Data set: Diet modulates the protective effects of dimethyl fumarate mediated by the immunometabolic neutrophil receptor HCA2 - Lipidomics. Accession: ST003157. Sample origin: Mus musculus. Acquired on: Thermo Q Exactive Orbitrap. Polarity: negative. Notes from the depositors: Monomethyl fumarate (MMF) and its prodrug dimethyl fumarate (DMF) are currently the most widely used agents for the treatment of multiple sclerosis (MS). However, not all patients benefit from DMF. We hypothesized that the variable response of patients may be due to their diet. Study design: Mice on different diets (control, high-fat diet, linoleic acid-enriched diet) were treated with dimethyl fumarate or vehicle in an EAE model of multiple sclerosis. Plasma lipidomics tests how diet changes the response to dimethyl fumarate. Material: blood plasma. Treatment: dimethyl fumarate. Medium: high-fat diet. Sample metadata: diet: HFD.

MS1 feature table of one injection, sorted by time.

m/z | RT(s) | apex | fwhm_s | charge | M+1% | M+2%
488.829 | 2124 | 4.4e4 | 143 | - | - | -
756.541 | 2124 | 4.0e4 | 186 | - | - | -
711.840 | 2125 | 7.2e4 | 653 | - | - | -
774.797 | 2125 | 4.3e4 | 45 | - | - | -
997.834 | 2138 | 3.5e4 | 5 | - | - | -
1540.720 | 2138 | 3.4e4 | 42 | - | - | -
910.772 | 2142 | 3.6e4 | 263 | - | - | -
585.866 | 2146 | 9.7e4 | 11 | - | - | -
725.853 | 2146 | 4.7e4 | 70 | - | - | -
935.844 | 2146 | 4.1e4 | 24 | - | - | -
997.823 | 2146 | 4.0e4 | 10 | - | - | -
684.747 | 2148 | 3.8e4 | 15 | - | - | -
1105.813 | 2181 | 4.1e4 | 9 | - | - | -
701.481 | 2190 | 3.8e4 | 69 | - | - | -
1024.856 | 2201 | 9.2e4 | 97 | - | - | -
503.882 | 2201 | 4.7e4 | 14 | - | - | -
670.902 | 2203 | 6.2e5 | 88 | 1 | 14 | -
738.889 | 2203 | 6.2e5 | 38 | 1 | 12 | -
806.876 | 2203 | 6.0e5 | 10 | 1 | 11 | -
874.864 | 2203 | 5.8e5 | 8 | 1 | 13 | -
1132.798 | 2203 | 5.0e5 | 8 | 1 | 29 | -
1064.810 | 2203 | 4.8e5 | 8 | 1 | 32 | -
942.852 | 2203 | 4.7e5 | 8 | 1 | 16 | -
452.923 | 2203 | 4.5e5 | 10 | - | - | -
534.926 | 2203 | 4.2e5 | 166 | 1 | 10 | -
1010.839 | 2203 | 4.2e5 | 8 | 1 | 24 | -
1078.826 | 2203 | 3.7e5 | 8 | 1 | 23 | -
1268.771 | 2203 | 3.4e5 | 8 | - | - | -
1200.785 | 2203 | 3.1e5 | 8 | 1 | 34 | -
1214.802 | 2203 | 2.9e5 | 8 | 1 | 21 | -
1282.788 | 2203 | 2.8e5 | 8 | - | - | -
1146.814 | 2203 | 2.7e5 | 8 | 1 | 39 | -
826.855 | 2203 | 2.6e5 | 8 | - | - | -
1071.818 | 2203 | 2.4e5 | 10 | - | - | -
962.829 | 2203 | 2.3e5 | 8 | - | - | -
969.837 | 2203 | 2.2e5 | 8 | - | - | -
1350.776 | 2203 | 2.2e5 | 8 | - | - | -
894.842 | 2203 | 2.2e5 | 8 | - | - | -
1003.831 | 2203 | 2.1e5 | 10 | - | - | -
1404.747 | 2203 | 2.1e5 | 8 | - | - | -
1336.759 | 2203 | 2.1e5 | 8 | - | - | -
1173.799 | 2203 | 2.0e5 | 8 | 1 | 34 | -
765.875 | 2203 | 2.0e5 | 8 | - | - | -
833.862 | 2203 | 2.0e5 | 8 | - | - | -
1037.825 | 2203 | 1.9e5 | 8 | - | - | -
1030.815 | 2203 | 1.8e5 | 9 | - | - | -
1139.806 | 2203 | 1.8e5 | 8 | - | - | -
1472.732 | 2203 | 1.7e5 | 7 | - | - | -
799.868 | 2203 | 1.7e5 | 8 | - | - | -
1486.753 | 2203 | 1.7e5 | 11 | - | - | -
384.935 | 2203 | 1.6e5 | 16 | - | - | -
901.850 | 2203 | 1.6e5 | 7 | - | - | -
1105.813 | 2203 | 1.5e5 | 8 | - | - | -
557.834 | 2203 | 1.4e5 | 13 | - | - | -
1418.763 | 2203 | 1.4e5 | 8 | - | - | -
690.879 | 2203 | 1.4e5 | 8 | - | - | -
1166.792 | 2203 | 1.3e5 | 7 | - | - | -
752.905 | 2203 | 1.3e5 | 66 | - | - | -
697.887 | 2203 | 1.3e5 | 11 | - | - | -
888.881 | 2203 | 1.2e5 | 14 | - | - | -
840.870 | 2203 | 1.2e5 | 11 | - | - | -
956.868 | 2203 | 1.2e5 | 14 | - | - | -
976.845 | 2203 | 1.2e5 | 13 | - | - | -
997.322 | 2203 | 1.1e5 | 8 | 2 | 101 | -
820.893 | 2203 | 1.1e5 | 97 | - | - | -
731.881 | 2203 | 1.1e5 | 8 | - | - | -
616.930 | 2203 | 1.1e5 | 85 | - | - | -
684.918 | 2203 | 9.8e4 | 411 | - | - | -
1302.764 | 2203 | 9.8e4 | 7 | - | - | -
1092.844 | 2203 | 9.4e4 | 10 | - | - | -
936.346 | 2203 | 9.0e4 | 6 | - | - | -
1622.726 | 2203 | 8.5e4 | 6 | - | - | -
1065.308 | 2203 | 8.3e4 | 6 | 2 | 184 | -
1432.773 | 2203 | 7.7e4 | 8 | - | - | -
537.769 | 2203 | 7.6e4 | 10 | - | - | -
548.941 | 2203 | 7.4e4 | 10 | - | - | -
551.785 | 2203 | 6.5e4 | 14 | - | - | -
1228.819 | 2203 | 6.4e4 | 11 | - | - | -
567.856 | 2203 | 5.8e4 | 39 | - | - | -
1270.770 | 2203 | 5.7e4 | 9 | - | - | -
936.840 | 2203 | 4.9e4 | 11 | - | - | -
1160.831 | 2203 | 4.9e4 | 66 | - | - | -
772.882 | 2203 | 4.7e4 | 11 | - | - | -
793.360 | 2203 | 4.6e4 | 6 | - | - | -
1022.797 | 2203 | 3.6e4 | 155 | - | - | -
758.866 | 2206 | 1.9e5 | 7 | - | - | -
466.938 | 2206 | 1.9e5 | 10 | - | - | -
316.947 | 2206 | 1.7e5 | 10 | - | - | -
908.859 | 2206 | 9.0e4 | 10 | - | - | -
1106.800 | 2206 | 8.0e4 | 9 | - | - | -
827.355 | 2206 | 7.5e4 | 7 | - | - | -
1038.812 | 2206 | 7.3e4 | 10 | - | - | -
970.822 | 2206 | 7.0e4 | 12 | - | - | -
604.872 | 2206 | 6.9e4 | 11 | - | - | -
804.817 | 2206 | 6.8e4 | 13 | - | - | -
902.838 | 2206 | 6.4e4 | 15 | - | - | -
736.829 | 2206 | 6.4e4 | 14 | - | - | -
1310.762 | 2206 | 6.2e4 | 11 | - | - | -
818.832 | 2206 | 5.1e4 | 14 | - | - | -
780.879 | 2206 | 4.4e4 | 16 | - | - | -
1188.795 | 2206 | 4.4e4 | 7 | - | - | -
848.865 | 2206 | 4.3e4 | 18 | - | - | -
600.855 | 2206 | 3.8e4 | 19 | - | - | -
916.853 | 2206 | 3.5e4 | 12 | - | - | -
762.851 | 2208 | 1.9e5 | 5 | - | - | -
830.839 | 2208 | 1.8e5 | 5 | - | - | -
694.864 | 2208 | 1.7e5 | 5 | - | - | -
626.876 | 2208 | 1.6e5 | 5 | - | - | -
558.888 | 2208 | 1.2e5 | 5 | - | - | -
898.827 | 2208 | 1.2e5 | 5 | - | - | -
966.814 | 2208 | 1.1e5 | 5 | - | - | -
630.887 | 2208 | 9.3e4 | 17 | - | - | -
698.875 | 2208 | 8.7e4 | 16 | - | - | -
766.862 | 2208 | 8.2e4 | 17 | - | - | -
560.904 | 2208 | 7.0e4 | 11 | - | - | -
492.916 | 2208 | 6.9e4 | 11 | - | - | -
782.915 | 2208 | 6.9e4 | 11 | - | - | -
834.850 | 2208 | 6.3e4 | 16 | - | - | -
776.867 | 2208 | 6.0e4 | 5 | - | - | -
1102.789 | 2208 | 5.9e4 | 11 | - | - | -
1034.802 | 2208 | 5.6e4 | 5 | - | - | -
628.892 | 2208 | 4.3e4 | 12 | - | - | -
918.891 | 2208 | 3.9e4 | 13 | - | - | -
383.983 | 2210 | 2.8e5 | 8 | 1 | 22 | -
458.002 | 2210 | 2.4e5 | 11 | 1 | 26 | -
532.021 | 2210 | 1.5e5 | 13 | 1 | 41 | -
366.906 | 2210 | 8.1e4 | 17 | - | - | -
553.840 | 2210 | 7.1e4 | 16 | 1 | 21 | 32
606.040 | 2210 | 5.2e4 | 17 | - | - | -
598.855 | 2212 | 5.2e4 | 10 | - | - | -
666.843 | 2212 | 5.2e4 | 9 | - | - | -
802.817 | 2212 | 3.8e4 | 7 | - | - | -
496.791 | 2213 | 7.3e4 | 9 | - | - | -
394.891 | 2213 | 6.4e4 | 9 | - | - | -
510.806 | 2213 | 5.5e4 | 9 | - | - | -
469.783 | 2216 | 5.8e5 | 6 | - | - | -
483.798 | 2216 | 5.2e5 | 6 | 1 | 16 | -
352.854 | 2216 | 3.2e5 | 10 | 1 | 8 | -
498.786 | 2216 | 2.8e5 | 10 | 1 | 14 | 83
366.870 | 2216 | 2.3e5 | 10 | 1 | 11 | -
512.801 | 2216 | 2.2e5 | 10 | 1 | 13 | 74
674.727 | 2216 | 2.1e5 | 8 | 1 | 19 | -
497.814 | 2216 | 2.0e5 | 6 | 1 | 13 | -
413.793 | 2216 | 1.6e5 | 11 | - | - | -
688.743 | 2216 | 1.4e5 | 7 | - | - | -
660.712 | 2216 | 1.3e5 | 6 | 1 | 18 | -
465.788 | 2216 | 1.3e5 | 9 | 1 | 20 | 82
483.835 | 2216 | 1.2e5 | 11 | 1 | 18 | -
670.733 | 2216 | 9.8e4 | 18 | 1 | 24 | 59
479.804 | 2216 | 9.7e4 | 9 | 1 | 22 | 107
497.851 | 2216 | 9.0e4 | 8 | 1 | 25 | -
502.781 | 2216 | 8.2e4 | 11 | - | - | -
543.783 | 2216 | 8.1e4 | 9 | - | - | -
557.800 | 2216 | 8.0e4 | 6 | - | - | -
395.782 | 2216 | 7.8e4 | 11 | - | - | -
526.817 | 2216 | 7.8e4 | 12 | - | - | -
656.717 | 2216 | 7.4e4 | 9 | 1 | 27 | 57
516.797 | 2216 | 6.3e4 | 12 | - | - | -
380.885 | 2216 | 6.3e4 | 18 | - | - | -
539.789 | 2216 | 6.2e4 | 9 | - | - | -
528.818 | 2216 | 6.1e4 | 11 | - | - | -
553.805 | 2216 | 5.9e4 | 19 | - | - | -
684.749 | 2216 | 4.7e4 | 9 | - | - | -
380.922 | 2216 | 4.4e4 | 22 | 1 | 20 | -
463.770 | 2216 | 4.3e4 | 11 | - | - | -
350.859 | 2216 | 4.0e4 | 11 | - | - | -
493.820 | 2216 | 3.9e4 | 9 | - | - | -
495.819 | 2216 | 3.6e4 | 9 | - | - | -
511.830 | 2216 | 3.4e4 | 9 | - | - | -
469.783 | 2225 | 1.9e5 | 9 | - | - | -
483.799 | 2225 | 1.8e5 | 7 | - | - | -
500.787 | 2225 | 8.7e4 | 9 | - | - | -
498.787 | 2225 | 8.5e4 | 11 | - | - | -
497.815 | 2225 | 6.7e4 | 11 | - | - | -
512.802 | 2225 | 6.1e4 | 11 | - | - | -
660.712 | 2225 | 5.8e4 | 11 | - | - | -
469.784 | 2234 | 1.2e5 | 7 | - | - | -
483.800 | 2234 | 1.0e5 | 7 | - | - | -
366.871 | 2234 | 4.6e4 | 7 | - | - | -
674.730 | 2234 | 3.6e4 | 8 | - | - | -
413.794 | 2234 | 3.4e4 | 7 | - | - | -
674.727 | 2252 | 3.5e5 | 8 | - | - | -
497.814 | 2252 | 2.7e5 | 7 | - | - | -
352.854 | 2252 | 2.7e5 | 12 | - | - | -
498.786 | 2252 | 2.7e5 | 8 | - | - | -
413.793 | 2252 | 2.3e5 | 8 | - | - | -
366.870 | 2252 | 2.3e5 | 7 | - | - | -
500.786 | 2252 | 2.1e5 | 8 | - | - | -
514.802 | 2252 | 1.5e5 | 8 | - | - | -
467.787 | 2252 | 1.5e5 | 8 | - | - | -
670.733 | 2252 | 1.4e5 | 10 | - | - | -
465.788 | 2252 | 1.4e5 | 7 | - | - | -
481.803 | 2252 | 1.4e5 | 8 | - | - | -
656.717 | 2252 | 1.2e5 | 5 | - | - | -
479.804 | 2252 | 1.1e5 | 7 | 1 | 21 | -
684.749 | 2252 | 7.6e4 | 5 | - | - | -
543.783 | 2252 | 7.6e4 | 10 | - | - | -
557.799 | 2252 | 7.3e4 | 8 | - | - | -
380.886 | 2252 | 6.3e4 | 10 | - | - | -
553.805 | 2252 | 5.8e4 | 7 | 1 | 25 | -
539.790 | 2252 | 4.8e4 | 7 | - | - | -
493.820 | 2252 | 4.5e4 | 7 | - | - | -
507.799 | 2252 | 3.6e4 | 7 | - | - | -
469.783 | 2265 | 7.3e4 | 7 | - | - | -
483.799 | 2265 | 6.9e4 | 5 | - | - | -
483.799 | 2274 | 4.4e4 | 7 | - | - | -
